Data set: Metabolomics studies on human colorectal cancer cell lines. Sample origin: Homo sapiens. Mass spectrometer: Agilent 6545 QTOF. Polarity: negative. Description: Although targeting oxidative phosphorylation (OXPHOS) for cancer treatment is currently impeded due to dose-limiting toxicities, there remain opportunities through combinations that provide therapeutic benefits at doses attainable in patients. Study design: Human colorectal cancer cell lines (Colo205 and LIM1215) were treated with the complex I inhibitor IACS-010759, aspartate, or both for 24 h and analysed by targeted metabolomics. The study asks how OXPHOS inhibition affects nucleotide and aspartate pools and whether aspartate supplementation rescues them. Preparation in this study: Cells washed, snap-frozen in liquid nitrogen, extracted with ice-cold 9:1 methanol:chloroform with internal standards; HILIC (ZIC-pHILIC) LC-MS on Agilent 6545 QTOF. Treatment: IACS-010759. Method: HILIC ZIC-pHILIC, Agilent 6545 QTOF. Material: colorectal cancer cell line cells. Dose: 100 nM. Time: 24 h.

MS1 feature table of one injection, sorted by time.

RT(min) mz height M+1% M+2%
15.67 259.000 2.2e3 - -
15.68 199.822 4.1e3 - -
15.68 260.921 2.5e3 - -
15.68 788.115 2.3e3 - -
15.68 329.921 2.3e3 - -
15.69 342.025 4.9e3 - -
15.69 344.063 3.2e3 - -
15.69 162.854 2.3e3 - -
15.69 252.997 2.3e3 - -
15.69 353.100 2.2e3 - -
15.70 120.053 5.3e3 - -
15.70 195.828 4.7e3 - -
15.70 138.000 4.4e3 - -
15.70 336.919 2.9e3 - -
15.70 254.901 2.8e3 - -
15.70 331.917 2.5e3 - -
15.71 312.907 8.0e3 29 -
15.71 312.928 4.3e3 - -
15.71 160.842 3.9e3 - -
15.71 211.949 3.5e3 - -
15.71 288.994 3.5e3 - -
15.71 332.915 3.4e3 - -
15.71 372.051 2.3e3 - -
15.72 92.940 6.9e3 - -
15.72 404.013 6.0e3 - -
15.72 139.015 3.2e3 - -
15.72 251.030 3.2e3 - -
15.72 260.997 2.8e3 - -
15.72 290.907 2.7e3 - -
15.72 97.030 2.7e3 - -
15.72 136.877 2.4e3 - -
15.72 314.926 2.3e3 - -
15.73 94.925 1.0e4 - -
15.73 115.040 8.5e3 - -
15.73 252.033 8.3e3 - -
15.73 344.040 4.8e3 - -
15.73 258.981 4.5e3 - -
15.73 115.053 4.4e3 - -
15.73 330.938 3.5e3 - -
15.73 134.047 2.9e3 - -
15.73 311.910 2.8e3 - -
15.73 426.079 2.4e3 - -
15.73 411.087 2.2e3 - -
15.75 195.810 1.1e4 - -
15.75 199.805 6.1e3 - -
15.75 162.839 3.9e3 - -
15.75 150.889 3.4e3 - -
15.75 71.051 2.9e3 - -
15.75 517.065 2.6e3 47 -
15.75 276.931 2.6e3 - -
15.75 96.922 2.3e3 - -
15.75 252.902 2.3e3 - -
15.75 268.010 2.3e3 - -
15.75 416.111 2.2e3 - -
15.75 282.058 2.2e3 - -
15.76 159.045 7.2e3 - -
15.76 424.032 5.8e3 26 -
15.76 257.818 5.1e3 - -
15.76 314.905 3.9e3 - -
15.76 404.036 3.7e3 - -
15.77 132.867 1.1e4 - -
15.77 137.986 8.7e3 - -
15.77 352.097 8.1e3 - -
15.77 330.917 6.3e3 - -
15.77 197.824 6.0e3 - -
15.77 136.863 5.2e3 - -
15.77 94.937 5.0e3 - -
15.77 118.900 4.6e3 - -
15.77 330.860 3.3e3 - -
15.77 342.046 3.1e3 - -
15.78 132.882 5.3e3 - -
15.78 134.880 5.3e3 - -
15.78 98.967 2.9e3 - -
15.78 715.098 2.3e3 - -
15.78 693.115 2.3e3 - -
15.79 255.821 4.5e3 - -
15.79 252.883 4.2e3 - -
15.79 134.893 3.7e3 - -
15.79 332.858 2.9e3 - -
15.79 450.028 2.8e3 - -
15.79 608.100 2.2e3 50 -
15.80 288.974 6.7e3 - -
15.80 255.841 2.2e3 - -
15.81 958.968 9.2e3 - -
15.81 254.881 4.6e3 - -
15.81 406.016 3.3e3 - -
15.81 218.050 2.4e3 - -
15.81 483.732 2.2e3 - -
15.82 258.940 5.1e3 - -
15.82 424.056 3.1e3 - -
15.82 391.092 2.7e3 - -
15.84 169.834 3.9e3 - -
15.84 118.914 2.5e3 - -
15.85 154.037 5.5e3 - -
15.85 348.059 2.9e3 - -
15.85 212.947 2.4e3 - -
15.85 169.850 2.2e3 - -
15.86 267.017 4.7e3 - -
15.86 361.089 4.1e3 - -
15.86 257.837 2.7e3 - -
15.87 269.015 4.5e3 - -
15.87 196.903 3.1e3 - -
15.88 368.043 6.7e3 - -
15.88 267.035 3.1e3 - -
15.88 434.124 2.7e3 - -
15.89 444.995 2.8e3 - -
15.90 369.063 7.1e3 - -
15.90 290.068 6.7e3 - -
15.90 168.059 3.7e3 - -
15.90 224.062 2.8e3 - -
15.90 370.043 2.7e3 - -
15.90 306.096 2.2e3 - -
15.92 222.065 8.7e3 - -
15.92 348.889 8.7e3 - -
15.92 383.175 6.3e3 - -
15.92 222.082 4.2e3 - -
15.92 382.178 2.4e3 - -
15.93 285.044 7.0e3 21 -
15.93 363.022 4.3e3 28 -
15.93 285.064 3.9e3 - -
15.93 213.087 3.5e3 - -
15.93 383.199 3.1e3 - -
15.93 269.035 2.6e3 - -
15.93 350.888 2.3e3 - -
15.94 219.065 7.9e3 - -
15.94 168.043 7.5e3 - -
15.94 350.865 4.2e3 - -
15.94 377.155 4.0e3 - -
15.94 273.054 2.8e3 - -
15.94 363.043 2.5e3 - -
15.94 526.037 2.2e3 - -
15.95 619.990 2.3e3 - -
15.96 576.028 3.8e3 - -
15.96 722.049 2.5e3 - -
15.97 720.058 4.3e3 - -
15.97 213.106 2.2e3 - -
15.98 195.067 5.2e3 - -
15.98 698.075 4.7e3 - -
15.99 288.996 3.0e3 - -
15.99 361.113 2.9e3 - -
16.01 477.729 2.5e3 - -
16.02 326.031 5.3e3 - -
16.02 170.045 5.1e3 - -
16.02 220.028 4.3e3 - -
16.02 220.047 3.2e3 - -
16.02 170.062 2.6e3 - -
16.02 310.922 2.5e3 - -
16.04 181.088 5.8e3 - -
16.04 307.113 3.9e3 - -
16.04 186.088 2.5e3 - -
16.05 282.064 5.8e3 - -
16.05 373.082 3.6e3 - -
16.05 746.056 3.4e3 - -
16.06 562.033 6.8e3 27 -
16.06 369.064 4.2e3 - -
16.06 282.085 2.7e3 - -
16.06 364.911 2.4e3 - -
16.06 313.951 2.2e3 - -
16.07 139.015 3.2e3 - -
16.08 684.080 9.1e3 32 -
16.08 541.055 7.3e3 - -
16.08 724.073 6.4e3 33 -
16.08 173.045 2.9e3 - -
16.10 562.059 3.8e3 - -
16.10 416.112 2.3e3 - -
16.11 234.940 4.0e3 - -
16.11 366.885 2.9e3 - -
16.12 181.071 1.1e4 - -
16.13 418.098 4.3e3 - -
16.13 165.056 2.7e3 - -
16.14 310.901 7.9e3 - -
16.15 96.980 8.8e3 - -
16.16 157.036 5.9e3 - -
16.16 122.968 5.2e3 - -
16.16 181.028 4.2e3 - -
16.16 157.051 3.9e3 - -
16.16 257.935 3.2e3 - -
16.17 233.942 4.9e3 - -
16.17 411.088 3.1e3 - -
16.19 394.997 4.2e3 - -
16.19 115.921 3.2e3 - -
16.20 313.930 1.1e4 - -
16.20 255.232 3.3e3 - -
16.20 294.901 3.0e3 - -
16.20 274.880 2.4e3 - -
16.21 145.050 2.4e3 - -
16.21 188.955 2.4e3 - -
16.22 292.911 7.1e3 - -
16.22 318.116 5.7e3 - -
16.22 239.158 3.6e3 - -
16.22 122.983 3.1e3 - -
16.22 526.039 2.4e3 - -
16.22 603.986 2.3e3 - -
16.22 391.907 2.3e3 - -
16.23 233.924 8.8e3 - -
16.23 234.924 7.6e3 - -
16.23 313.951 5.6e3 - -
16.23 156.959 4.2e3 - -
16.23 192.988 3.2e3 - -
16.23 228.931 3.0e3 - -
